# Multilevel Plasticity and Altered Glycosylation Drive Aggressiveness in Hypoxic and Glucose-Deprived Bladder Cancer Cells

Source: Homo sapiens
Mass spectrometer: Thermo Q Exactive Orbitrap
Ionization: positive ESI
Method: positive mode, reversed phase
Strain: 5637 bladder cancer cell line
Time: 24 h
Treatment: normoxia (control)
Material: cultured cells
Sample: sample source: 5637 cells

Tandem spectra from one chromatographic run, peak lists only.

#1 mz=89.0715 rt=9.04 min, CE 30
strong (>30%): 72.0452
medium (5-30%): 89.0716

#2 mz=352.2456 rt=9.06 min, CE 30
strong (>30%): 81.0192
medium (5-30%): 60.0265 87.8859 150.0511 165.0332 165.0912 194.1154 341.3362

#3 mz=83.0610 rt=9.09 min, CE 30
strong (>30%): 55.0550 71.0298 83.0611
medium (5-30%): 52.9158

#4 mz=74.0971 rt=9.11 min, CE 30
strong (>30%): 74.0972
weak (<5%): 67.8283

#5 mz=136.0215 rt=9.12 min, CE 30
strong (>30%): 136.0216
weak (<5%): 109.0111

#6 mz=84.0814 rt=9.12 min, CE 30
strong (>30%): 59.4244 74.5498

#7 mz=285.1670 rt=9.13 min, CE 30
strong (>30%): 155.0318 165.0354 173.0425 285.1674
medium (5-30%): 118.1597 122.9425 214.1349 264.2614

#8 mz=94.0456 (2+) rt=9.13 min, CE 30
strong (>30%): 71.0298
medium (5-30%): 59.5219 62.0246 71.5305 80.0351
weak (<5%): 50.5166 53.0394 72.0287 82.0145 82.5379 100.0252 128.1173 145.1578 165.0424

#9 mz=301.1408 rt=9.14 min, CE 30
strong (>30%): 301.1400
medium (5-30%): 101.1097 165.0404 165.0879 186.1500

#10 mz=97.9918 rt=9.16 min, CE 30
strong (>30%): 56.9656 57.0456

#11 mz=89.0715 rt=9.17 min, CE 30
strong (>30%): 72.0452
medium (5-30%): 89.0716

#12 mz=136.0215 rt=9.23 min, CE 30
strong (>30%): 136.0217
weak (<5%): 109.0110

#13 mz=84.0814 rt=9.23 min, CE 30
strong (>30%): 59.5370 71.0086 74.1827 80.5929 84.0814

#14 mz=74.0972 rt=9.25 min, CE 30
strong (>30%): 74.0608 74.0972

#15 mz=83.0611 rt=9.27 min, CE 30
strong (>30%): 55.0551 83.0612
medium (5-30%): 70.9784

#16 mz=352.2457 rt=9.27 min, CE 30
strong (>30%): 81.0192 165.0359
medium (5-30%): 60.0412 94.0269 194.1143 328.2213 342.3661

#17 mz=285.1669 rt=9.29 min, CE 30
strong (>30%): 72.9111 97.9308 101.1133 165.0314 173.0427

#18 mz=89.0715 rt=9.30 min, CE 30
strong (>30%): 72.0452
medium (5-30%): 89.0716

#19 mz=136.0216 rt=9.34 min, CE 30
strong (>30%): 136.0217
weak (<5%): 109.0112

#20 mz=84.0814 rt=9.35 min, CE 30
strong (>30%): 52.9881 71.0305 80.0350 84.0813

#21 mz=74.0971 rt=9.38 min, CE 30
strong (>30%): 74.0608 74.0972

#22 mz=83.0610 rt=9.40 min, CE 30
strong (>30%): 55.0551 83.0613
medium (5-30%): 66.1771

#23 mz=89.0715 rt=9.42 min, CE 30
strong (>30%): 72.0452
medium (5-30%): 89.0716

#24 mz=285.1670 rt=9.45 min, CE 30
strong (>30%): 164.9725 165.0162 165.0294 165.0771 173.0412 175.1254

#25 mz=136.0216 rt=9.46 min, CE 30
strong (>30%): 136.0217
weak (<5%): 109.0112

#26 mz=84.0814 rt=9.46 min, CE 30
strong (>30%): 61.5216 84.0815

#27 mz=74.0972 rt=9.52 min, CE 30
strong (>30%): 74.0972
weak (<5%): 58.0660

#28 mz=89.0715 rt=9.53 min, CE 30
strong (>30%): 72.0452
medium (5-30%): 89.0716

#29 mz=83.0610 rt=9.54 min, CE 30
strong (>30%): 55.0551 83.0609
medium (5-30%): 50.2056 54.8400 70.2503 71.2961 75.4745

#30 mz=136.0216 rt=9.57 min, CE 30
strong (>30%): 136.0217
weak (<5%): 109.0115

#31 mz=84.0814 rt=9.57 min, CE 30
strong (>30%): 53.0030 80.4484 84.0816

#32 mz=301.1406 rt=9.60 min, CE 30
strong (>30%): 165.0031 301.1389
medium (5-30%): 50.9206 78.8842 86.0509 131.0715 164.9823

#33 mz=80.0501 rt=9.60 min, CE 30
strong (>30%): 80.0502
medium (5-30%): 63.9986
weak (<5%): 53.0394 61.0115 64.9981

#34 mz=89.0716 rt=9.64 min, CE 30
strong (>30%): 72.0452
medium (5-30%): 89.0716

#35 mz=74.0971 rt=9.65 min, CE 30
strong (>30%): 74.0972
weak (<5%): 51.9178 68.0512

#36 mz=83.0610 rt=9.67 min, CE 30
strong (>30%): 55.0551 83.0611
medium (5-30%): 50.2107 53.1963 67.7382

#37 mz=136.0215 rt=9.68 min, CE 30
strong (>30%): 136.0217
weak (<5%): 109.0111

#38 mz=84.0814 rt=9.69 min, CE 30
strong (>30%): 53.0032 53.3727 54.2523 69.9621 76.0106

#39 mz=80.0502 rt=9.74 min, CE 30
strong (>30%): 80.0502
medium (5-30%): 63.9986
weak (<5%): 53.0395 61.0115

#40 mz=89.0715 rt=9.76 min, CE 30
strong (>30%): 72.0452
medium (5-30%): 89.0716
